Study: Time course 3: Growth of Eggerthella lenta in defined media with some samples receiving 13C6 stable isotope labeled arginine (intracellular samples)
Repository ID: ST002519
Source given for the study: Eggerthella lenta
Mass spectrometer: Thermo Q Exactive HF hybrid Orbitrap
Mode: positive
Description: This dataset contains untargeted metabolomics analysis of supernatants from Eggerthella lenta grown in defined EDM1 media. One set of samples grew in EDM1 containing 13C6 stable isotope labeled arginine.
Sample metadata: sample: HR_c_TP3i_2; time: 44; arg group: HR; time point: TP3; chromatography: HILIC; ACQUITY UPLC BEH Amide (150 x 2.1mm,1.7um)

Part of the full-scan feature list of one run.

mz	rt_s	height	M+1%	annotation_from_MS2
74.0789	567	1.3e6	-
147.1130	572	1.4e7	6
130.0864	572	4.1e6	6	C6H12NO2+
156.0770	573	5.6e6	-	histidine, C6H9N3O2 [M+H]+
118.0653	573	3.3e6	-
77.0389	573	7.6e5	-
84.0809	573	8.9e5	9	C5H10N+
158.0272	574	7.1e6	-
132.1021	574	3.7e6	-
214.1018	574	1.3e6	10
72.0809	574	7.4e5	8
138.1141	575	3.5e7	-
121.0875	575	2.3e7	-
120.1035	575	7.1e6	-
116.0708	575	3.1e6	5	C5H10NO2+
214.0994	575	1.4e6	9
137.1108	575	1.4e6	-
74.0786	575	1.3e6	-
115.0867	575	1.2e6	-	C5H11N2O+
120.0842	575	9.4e5	-
121.0875	582	9.9e5	-
184.9856	582	7.1e5	-
158.0271	583	7.1e6	-
77.0389	583	8.0e5	6
77.0389	586	7.4e5	-
118.0652	588	3.4e6	-
77.0389	589	7.9e5	-
118.0654	593	1.5e6	-
180.1359	594	8.4e5	-
181.1393	594	1.7e7	-
241.0314	594	1.4e7	6	Cystine, C6H12N2O4S2 [M+H]+
175.1192	594	1.3e6	-	Arginine, C6H14N4O2 [M+H]+
156.0770	594	1.3e6	7	histidine, C6H9N3O2 [M+H]+
115.0867	595	8.4e5	-	C5H11N2O+
158.0271	596	7.9e6	-
77.0389	596	8.7e5	-
72.0809	596	7.0e5	-
132.1021	598	3.7e6	-
77.0389	601	8.0e5	-
77.0389	604	8.1e5	8
115.0867	606	8.3e5	-	C5H11N2O+
214.1012	609	1.3e6	10
77.0389	609	8.1e5	-
158.0271	613	7.6e6	-
77.0389	613	7.9e5	-
115.0867	616	9.0e5	-	C5H11N2O+
77.0389	617	7.9e5	-
72.0809	619	7.3e5	-
118.0654	621	2.9e6	-
115.0867	625	8.5e5	-	C5H11N2O+
116.0708	628	1.0e6	-	C5H9NO2 [M+H]+
72.0809	628	7.4e5	-
125.9864	629	1.4e6	-
158.0271	632	7.6e6	-
77.0389	632	8.5e5	8
158.0271	635	7.8e6	-
84.9598	636	1.1e6	-
77.0389	640	9.0e5	8
158.0271	641	7.8e6	-
84.9598	641	1.2e6	-
125.9864	642	1.4e6	4
72.0809	642	7.3e5	-
77.0389	648	9.0e5	8
158.0271	651	8.2e6	-
116.0708	651	1.1e6	-	C5H9NO2 [M+H]+
115.0868	651	1.0e6	-	C5H11N2O+
72.0809	651	7.8e5	-
77.0389	655	8.7e5	-
115.0867	657	9.0e5	-	C5H11N2O+
125.9864	657	7.0e5	-
118.0654	659	2.0e6	-
115.0867	664	9.9e5	-	C5H11N2O+
77.0389	664	8.7e5	-
158.0271	667	8.1e6	-
115.0868	671	1.1e6	-	C5H11N2O+
72.0809	671	7.6e5	-
116.0708	674	9.8e5	-	C5H9NO2 [M+H]+
158.0271	677	8.3e6	-
77.0389	677	9.5e5	6
214.0851	680	3.2e6	-
158.0271	687	8.4e6	-
118.0654	690	1.9e6	-
158.0270	691	8.2e6	-
214.1018	691	1.3e6	-
77.0389	691	9.0e5	-
115.0867	694	1.1e6	-	C5H11N2O+
118.0653	698	2.0e6	-
72.0809	698	7.0e5	-
158.0271	699	8.4e6	-
115.0867	699	1.1e6	-	C5H11N2O+
77.0389	699	8.8e5	-
95.0492	699	7.5e5	-	C6H7O+
118.0654	701	2.3e6	-
72.0809	706	7.1e5	-
158.0271	708	8.4e6	-
118.0864	708	2.4e6	-
77.0389	710	8.8e5	-
72.0809	713	7.2e5	-
115.0867	718	9.8e5	-	C5H11N2O+
